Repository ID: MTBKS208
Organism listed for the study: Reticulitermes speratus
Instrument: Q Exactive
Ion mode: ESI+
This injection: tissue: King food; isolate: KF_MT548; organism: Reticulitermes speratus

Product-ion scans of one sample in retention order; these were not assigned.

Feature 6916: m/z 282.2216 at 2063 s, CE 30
282.222|100 / 225.044|13 / 112.897|12 / 151.029|11 / 239.094|9 / 149.023|7 / 150.027|6

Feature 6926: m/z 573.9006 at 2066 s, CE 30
330.847|100 / 568.782|98 / 334.698|93 / 565.361|92 / 222.213|86 / 60.005|76 / 51.933|69

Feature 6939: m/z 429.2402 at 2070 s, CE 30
122.925|100 / 286.211|77 / 124.923|66 / 90.946|60 / 99.928|57

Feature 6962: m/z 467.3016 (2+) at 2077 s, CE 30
89.060|100 / 133.086|85 / 177.112|35 / 91.590|22 / 87.045|16 / 80.055|12 / 221.138|10 / 124.081|9 / 91.596|9 / 134.090|8 / 102.068|8 / 155.099|8 / 73.029|6 / 643.191|5 / 307.633|5 / 99.350|5 / 90.063|5 / 771.691|5 / 290.273|5 / 711.347|5 / 177.614|5 / 111.604|4 / 149.118|4 / 229.965|4 / 74.805|4 / 182.755|4 / 65.309|4

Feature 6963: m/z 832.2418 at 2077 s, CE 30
355.070|100 / 299.062|92 / 167.056|79 / 239.096|76 / 655.052|71 / 359.032|63 / 91.058|56 / 73.047|52 / 345.836|52 / 590.514|51 / 314.223|48 / 285.009|48 / 125.019|47 / 117.021|43

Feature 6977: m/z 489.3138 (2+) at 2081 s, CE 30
89.061|100 / 91.593|79 / 133.086|72 / 177.112|34 / 87.045|23 / 122.925|20 / 221.140|19 / 102.068|18 / 541.000|14 / 299.040|13 / 454.390|12 / 305.383|12 / 124.133|11 / 218.918|11 / 78.515|10 / 254.647|10 / 69.342|10 / 73.829|10 / 89.458|10 / 126.369|10 / 80.597|9 / 76.662|9

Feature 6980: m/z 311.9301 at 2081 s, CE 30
251.048|100 / 149.024|54 / 91.055|50 / 106.952|43

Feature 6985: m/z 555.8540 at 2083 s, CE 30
122.925|100 / 164.188|94 / 329.759|93 / 216.197|90

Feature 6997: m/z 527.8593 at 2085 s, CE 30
178.151|100 / 392.916|93 / 406.790|91 / 185.169|88 / 169.179|88 / 75.046|86 / 202.979|84

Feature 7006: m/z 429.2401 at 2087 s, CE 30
86.115|100 / 367.252|88 / 54.919|80 / 52.079|70

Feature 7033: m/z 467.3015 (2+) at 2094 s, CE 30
89.060|100 / 133.086|88 / 177.113|37 / 91.593|22 / 87.045|14 / 102.068|13 / 73.029|9 / 80.055|9 / 124.081|8 / 221.138|8 / 149.118|8 / 164.106|6 / 111.044|5 / 88.794|5 / 146.747|5 / 134.089|5 / 83.970|5 / 104.622|4 / 83.349|4

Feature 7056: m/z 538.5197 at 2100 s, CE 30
208.206|100 / 301.059|24 / 299.062|24 / 300.064|16 / 209.209|15 / 167.056|12 / 226.217|12 / 196.206|10 / 91.058|9 / 417.038|7 / 346.975|6 / 302.060|5 / 149.045|5 / 223.063|4 / 345.977|4 / 168.057|3 / 469.403|3 / 73.047|3 / 281.076|3 / 96.971|3 / 67.055|3 / 78.003|2

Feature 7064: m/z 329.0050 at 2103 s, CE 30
98.985|100 / 174.992|9 / 159.042|5 / 124.923|4 / 176.989|4 / 116.995|2

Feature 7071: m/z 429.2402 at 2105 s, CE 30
122.925|100 / 318.092|97 / 338.837|96 / 139.915|89

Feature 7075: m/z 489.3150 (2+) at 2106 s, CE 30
89.061|100 / 133.086|61 / 91.591|22 / 177.112|20 / 340.799|17 / 430.796|13 / 87.045|13 / 102.068|13 / 207.101|10 / 122.925|8 / 306.976|8 / 327.019|7 / 313.969|7 / 73.029|7 / 87.792|7 / 113.021|7 / 91.997|7 / 154.710|6

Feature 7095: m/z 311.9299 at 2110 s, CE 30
251.048|100 / 106.951|54 / 149.023|49 / 254.752|32 / 98.985|31 / 187.209|29 / 141.156|28 / 53.909|23 / 59.022|23

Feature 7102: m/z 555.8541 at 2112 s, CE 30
91.593|100 / 323.867|53 / 199.982|45 / 175.541|44 / 188.690|39 / 181.013|38 / 82.246|37 / 111.733|36 / 76.337|32

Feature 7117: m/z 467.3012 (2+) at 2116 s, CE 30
89.061|100 / 133.086|78 / 177.112|28 / 102.068|12 / 87.045|11 / 124.081|11 / 155.100|10 / 73.029|9 / 149.118|6 / 199.126|6 / 131.070|5 / 101.196|5 / 650.003|5 / 425.870|5 / 80.056|5 / 641.632|5 / 363.755|5 / 518.471|5 / 107.071|5 / 592.155|5 / 134.090|5 / 341.708|5 / 157.555|5 / 854.469|4 / 112.432|4 / 91.590|4

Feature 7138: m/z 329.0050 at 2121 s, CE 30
98.985|100 / 174.992|9 / 159.042|6 / 176.989|6 / 124.923|3 / 116.995|2

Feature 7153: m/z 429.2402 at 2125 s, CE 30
91.593|100 / 139.915|44 / 152.324|40 / 76.284|37 / 94.931|35 / 92.598|35 / 52.236|34 / 51.224|30

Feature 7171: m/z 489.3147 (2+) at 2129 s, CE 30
89.060|100 / 133.086|86 / 177.112|33 / 91.594|33 / 87.045|14 / 91.588|13 / 102.068|12 / 73.029|12 / 359.028|10 / 155.099|10 / 672.891|9 / 98.519|9 / 173.545|8 / 319.950|8 / 616.040|8 / 80.055|8 / 136.691|7 / 96.807|7 / 95.865|6

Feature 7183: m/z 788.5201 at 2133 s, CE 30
184.073|100 / 788.510|74 / 441.239|35 / 167.980|34 / 506.261|30 / 185.991|25 / 746.489|20 / 126.983|20

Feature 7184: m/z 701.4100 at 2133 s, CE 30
701.410|100 / 331.991|8 / 684.359|8 / 293.757|8

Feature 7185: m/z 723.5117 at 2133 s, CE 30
495.266|100 / 551.329|46 / 496.270|32 / 439.204|30 / 552.333|22 / 607.390|18 / 608.394|9 / 440.208|8 / 383.138|7 / 663.454|6 / 55.030|3 / 55.028|2 / 664.456|2 / 57.071|2

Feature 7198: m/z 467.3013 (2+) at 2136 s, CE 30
89.061|100 / 133.086|71 / 177.113|31 / 80.055|18 / 124.081|14 / 91.591|14 / 412.406|13 / 87.044|12 / 73.029|12 / 134.090|11 / 770.636|10 / 459.123|10 / 131.070|10 / 348.311|10 / 180.340|9 / 111.070|8

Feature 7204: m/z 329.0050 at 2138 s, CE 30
98.985|100 / 174.993|10 / 159.042|9 / 176.990|5 / 116.995|2

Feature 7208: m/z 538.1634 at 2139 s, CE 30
282.279|100 / 299.062|30 / 281.295|29 / 300.063|29 / 283.283|27 / 301.060|26 / 299.305|18 / 167.055|18 / 91.058|10 / 223.064|7 / 149.045|6 / 346.971|6 / 344.977|5 / 417.034|5 / 345.977|5 / 169.053|5 / 416.036|5 / 168.056|5 / 514.144|4 / 225.042|3 / 311.354|3 / 361.027|3 / 414.219|3 / 300.308|3 / 360.032|3 / 190.944|3 / 50.996|2

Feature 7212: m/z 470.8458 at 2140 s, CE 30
91.596|100 / 91.589|85 / 204.437|27 / 237.709|25 / 96.102|25 / 75.197|25 / 66.174|25 / 90.305|24 / 52.161|22 / 56.887|21 / 61.201|19 / 51.932|17

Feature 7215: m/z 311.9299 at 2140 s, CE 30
149.024|100 / 251.047|97 / 106.951|86 / 176.876|79 / 150.868|68 / 91.055|67 / 98.985|66 / 160.902|66 / 104.858|58 / 108.876|53 / 56.035|47

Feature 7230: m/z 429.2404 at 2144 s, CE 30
91.595|100 / 382.957|47 / 176.446|46 / 96.584|43 / 269.523|42 / 409.746|41 / 109.687|40 / 202.985|40 / 73.225|36 / 70.751|36 / 70.147|36 / 50.196|33
